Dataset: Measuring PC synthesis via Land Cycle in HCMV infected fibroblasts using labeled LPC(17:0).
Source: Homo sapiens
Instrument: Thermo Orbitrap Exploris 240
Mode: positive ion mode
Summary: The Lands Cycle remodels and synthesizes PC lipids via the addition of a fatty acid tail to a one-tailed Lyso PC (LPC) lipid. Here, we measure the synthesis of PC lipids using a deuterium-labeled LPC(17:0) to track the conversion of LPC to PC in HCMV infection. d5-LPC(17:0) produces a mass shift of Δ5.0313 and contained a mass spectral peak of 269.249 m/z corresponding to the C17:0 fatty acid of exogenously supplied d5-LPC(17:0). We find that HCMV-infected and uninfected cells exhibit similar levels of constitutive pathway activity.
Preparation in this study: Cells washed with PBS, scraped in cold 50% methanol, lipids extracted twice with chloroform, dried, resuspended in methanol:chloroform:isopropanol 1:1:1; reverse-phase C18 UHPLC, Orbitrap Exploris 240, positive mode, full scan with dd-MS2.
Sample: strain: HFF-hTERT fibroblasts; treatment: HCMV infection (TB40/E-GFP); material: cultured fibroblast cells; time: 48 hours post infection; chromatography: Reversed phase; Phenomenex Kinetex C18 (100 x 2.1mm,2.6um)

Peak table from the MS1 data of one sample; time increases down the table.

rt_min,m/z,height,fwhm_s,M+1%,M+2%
10.09,1028.7639,6.0e4,6,74,-
10.09,996.3273,6.0e4,3,-,-
10.09,1443.0064,5.6e4,13,103,-
10.09,766.7063,5.5e4,7,72,-
10.11,731.6155,3.4e5,5,55,14
10.11,796.7382,1.6e5,6,52,-
10.11,769.7101,9.8e4,6,-,-
10.11,383.3308,8.8e4,6,-,-
10.12,632.5375,8.5e4,3,-,-
10.15,875.7285,6.5e4,25,47,-
10.17,630.6181,3.3e5,4,34,-
10.19,900.7404,3.4e5,25,-,-
10.19,874.7254,1.2e5,21,-,-
10.20,953.2725,1.3e5,4,113,-
10.21,1423.9617,8.4e4,11,91,42
10.23,901.7436,2.2e5,23,34,-
10.24,1469.0211,6.2e4,15,87,-
10.26,1419.0058,1.5e5,11,77,37
10.26,435.3217,5.6e4,26,-,-
10.27,926.7562,1.2e5,24,-,-
10.27,698.6648,8.1e4,4,37,-
10.28,731.6155,6.6e5,5,52,11
10.28,796.7380,3.3e5,6,51,16
10.28,768.7067,2.7e5,5,57,13
10.28,537.4877,1.3e5,6,50,-
10.28,747.5894,8.5e4,7,67,-
10.28,912.7638,8.1e4,11,58,-
10.28,663.6283,7.3e4,4,-,-
10.28,753.6698,7.2e4,4,-,-
10.28,703.6204,6.8e4,5,-,-
10.28,782.7585,6.3e4,5,58,-
10.28,808.7378,6.2e4,6,60,-
10.30,702.5432,8.2e4,5,40,-
10.30,546.3596,5.8e4,85,-,-
10.31,1445.0214,1.9e5,12,72,-
10.32,1449.9766,1.3e5,9,75,-
10.32,1471.9587,5.3e4,11,110,-
10.34,927.7595,8.7e4,22,-,-
10.34,1427.9956,5.3e4,10,75,-
10.35,724.6810,5.6e4,7,-,-
10.41,989.7827,7.1e4,3,150,-
10.41,479.5185,6.1e4,3,-,-
10.41,1030.7800,6.1e4,5,49,-
10.41,752.6757,5.9e4,7,52,-
10.42,752.5580,8.6e4,6,52,-
10.43,1202.3337,7.0e5,4,115,-
10.43,1472.0407,1.3e5,10,-,-
10.45,1475.9922,8.5e4,14,101,-
10.45,1495.0355,5.3e4,18,67,-
10.46,1425.9769,5.3e4,12,53,-
10.46,738.6603,5.3e4,6,-,-
10.48,655.5657,8.9e4,5,55,-
10.49,812.6541,2.3e5,4,52,15
10.49,896.7479,1.8e5,4,72,18
10.49,1471.0368,1.1e5,12,-,-
10.49,795.6279,8.4e4,4,52,-
10.49,1421.0205,6.7e4,10,85,46
10.49,882.7312,5.8e4,5,76,-
10.50,888.7638,5.3e4,21,-,-
10.52,278.2453,1.5e5,198,22,-
10.54,1473.9754,7.1e4,12,100,-
10.54,1498.0558,6.6e4,12,-,-
10.54,848.7691,6.0e4,8,-,-
10.54,914.7789,5.7e4,22,-,-
10.56,681.5811,1.3e5,5,52,-
10.57,764.6752,6.1e4,7,55,-
10.58,1451.9927,1.5e5,12,96,38
10.58,1430.0104,6.5e4,11,90,-
10.60,1447.0370,2.4e5,11,86,41
10.60,660.5690,2.3e5,4,37,31
10.60,839.7881,2.1e5,5,-,-
10.60,744.6627,1.4e5,4,37,-
10.60,665.5244,9.5e4,4,-,-
10.60,632.6336,9.0e4,5,58,-
10.60,1026.7918,8.7e4,4,146,-
10.60,1497.0527,6.1e4,13,-,-
10.61,759.6465,1.6e5,5,42,-
10.61,550.5555,5.5e4,4,-,-
10.67,1473.0522,1.5e5,15,93,-
10.68,1478.0087,1.0e5,11,101,-
10.72,1276.3534,6.6e5,4,114,-
10.72,726.6963,7.3e4,5,-,-
10.74,838.7846,6.8e5,5,68,22
10.75,759.6464,2.9e5,5,48,-
10.75,824.7693,1.6e5,7,62,-
10.76,796.7381,1.0e5,8,61,-
10.76,1423.0366,6.5e4,11,75,67
10.78,928.7723,7.6e4,22,56,34
10.78,1499.0676,7.4e4,12,74,-
10.79,916.7951,5.5e4,22,63,-
10.80,1063.8011,6.9e4,3,112,-
10.86,209.1172,4.7e5,75,-,-
10.89,892.7376,2.7e5,5,74,-
10.89,850.7848,1.1e5,7,56,-
10.89,897.6930,7.9e4,5,59,-
10.90,976.8319,1.7e5,5,80,-
10.90,766.6911,1.3e5,7,61,-
10.90,369.3515,7.6e4,7,-,-
10.91,1475.0680,1.1e5,12,116,51
10.91,1480.0230,9.0e4,10,80,38
10.98,1100.8110,6.2e4,4,185,-
11.00,1350.3722,5.4e5,4,129,-
11.01,876.8004,1.0e5,12,63,-
11.02,792.7066,1.0e5,11,65,-
11.11,780.7067,9.9e4,8,61,-
11.12,787.6919,8.2e4,4,44,-
11.13,818.7223,9.6e4,18,-,-
11.13,903.8191,6.0e4,18,-,-
11.17,899.7085,6.1e5,6,64,19
11.17,964.8313,2.6e5,6,78,21
11.17,915.6824,1.6e5,6,53,-
11.17,936.8001,1.5e5,6,78,-
11.17,950.8160,6.1e4,7,78,-
11.19,921.7641,1.0e5,5,-,-
11.19,591.5109,5.8e4,3,-,-
11.19,819.7257,5.4e4,16,-,-
11.20,782.7224,5.6e5,6,51,19
11.20,866.8160,2.7e5,5,59,17
11.20,787.6778,1.3e5,5,45,-
11.22,563.4134,5.7e4,14,-,-
11.23,885.6715,5.8e5,4,69,22
11.23,768.7066,3.7e5,5,58,19
11.23,950.7949,3.6e5,4,68,24
11.23,852.8002,2.9e5,6,59,22
11.23,922.7633,2.5e5,4,69,24
11.23,907.7271,1.7e5,4,65,-
11.23,901.6455,9.6e4,4,66,-
11.23,806.7225,8.2e4,9,70,-
11.23,936.7786,7.4e4,3,69,-
11.24,863.6897,5.5e5,4,71,23
11.24,844.7375,1.2e5,9,72,-
11.24,773.6620,8.3e4,5,-,-
11.26,414.2695,1.9e5,197,-,-
11.27,1424.3906,4.8e5,3,116,-
11.28,720.6647,1.8e5,5,61,-
11.28,617.5265,1.6e5,5,49,-
11.28,641.5266,1.3e5,5,50,-
11.28,370.3549,1.0e5,6,-,-
11.28,902.8162,8.1e4,30,-,-
11.28,636.5712,8.0e4,5,54,-
11.30,696.6646,5.7e4,5,-,-
11.33,878.8158,4.6e5,7,50,17
11.33,864.8004,7.4e4,10,72,-
11.34,794.7222,6.4e5,7,48,15
11.34,799.6776,1.6e5,6,60,-
11.35,868.7372,1.4e5,6,61,-
11.39,912.8001,1.2e5,5,47,-
11.39,833.7416,5.7e4,4,-,-
11.41,875.7084,3.9e5,6,62,20
11.41,940.8287,1.8e5,7,79,-
11.41,891.6827,1.1e5,6,54,-
11.42,904.8313,5.5e5,9,60,22
11.42,890.8156,1.5e5,7,73,-
11.42,841.6669,5.3e4,7,-,-
11.42,420.3448,5.3e4,52,-,-
11.43,306.2766,1.1e5,176,-,-
11.43,587.4556,5.4e4,16,-,-
11.45,825.6931,1.8e5,8,66,23
11.45,862.7842,5.7e4,10,74,-
11.45,1034.7994,5.3e4,3,-,-
11.46,938.8154,5.1e5,9,53,-
11.46,923.7794,2.1e5,10,69,28
11.46,952.8313,1.9e5,12,71,-
11.46,968.7688,1.2e5,4,-,-
11.46,969.7722,1.2e5,3,-,-
11.46,1052.8629,7.5e4,4,-,-
11.48,917.6979,5.2e5,7,68,15
11.48,969.7118,8.2e4,6,-,-
11.49,770.6787,9.1e4,6,-,-
11.49,569.3665,7.6e4,133,-,-
11.49,488.3369,6.0e4,15,-,-
11.50,709.5314,3.8e5,4,44,-
11.50,758.6800,3.0e5,5,73,-
11.50,730.6491,3.0e5,4,57,-
11.50,1212.3396,1.1e5,3,84,-
11.50,683.3184,7.7e4,90,-,-
11.50,744.6647,6.5e4,4,-,-
11.50,472.2174,5.6e4,22,-,-
11.52,924.8359,1.5e5,7,68,-
11.52,715.6130,1.2e5,4,44,-
11.52,1025.9570,6.6e4,9,74,-
11.53,1498.4093,2.9e5,4,146,-
11.53,892.8316,1.8e5,7,72,-
11.53,916.8315,1.1e5,9,-,-
11.53,1005.8662,8.1e4,8,-,-
11.53,994.7846,5.7e4,5,97,-
11.54,930.8470,4.0e5,10,-,-
11.54,944.7687,7.8e4,6,57,-
11.56,846.7531,6.8e5,11,59,-
11.56,808.7379,2.5e5,7,59,-
11.56,631.5421,1.2e5,6,-,-
11.56,813.6946,6.2e4,5,70,-
11.57,851.7086,2.0e5,9,59,19
11.57,1004.8627,1.1e5,8,-,-
11.57,925.7240,6.1e4,7,49,-
11.59,931.8502,2.9e5,11,-,-
11.59,920.7684,2.6e5,8,56,-
11.59,917.8347,8.2e4,10,-,-
11.60,638.5868,5.1e5,4,53,9
11.60,659.5160,2.2e5,5,55,-
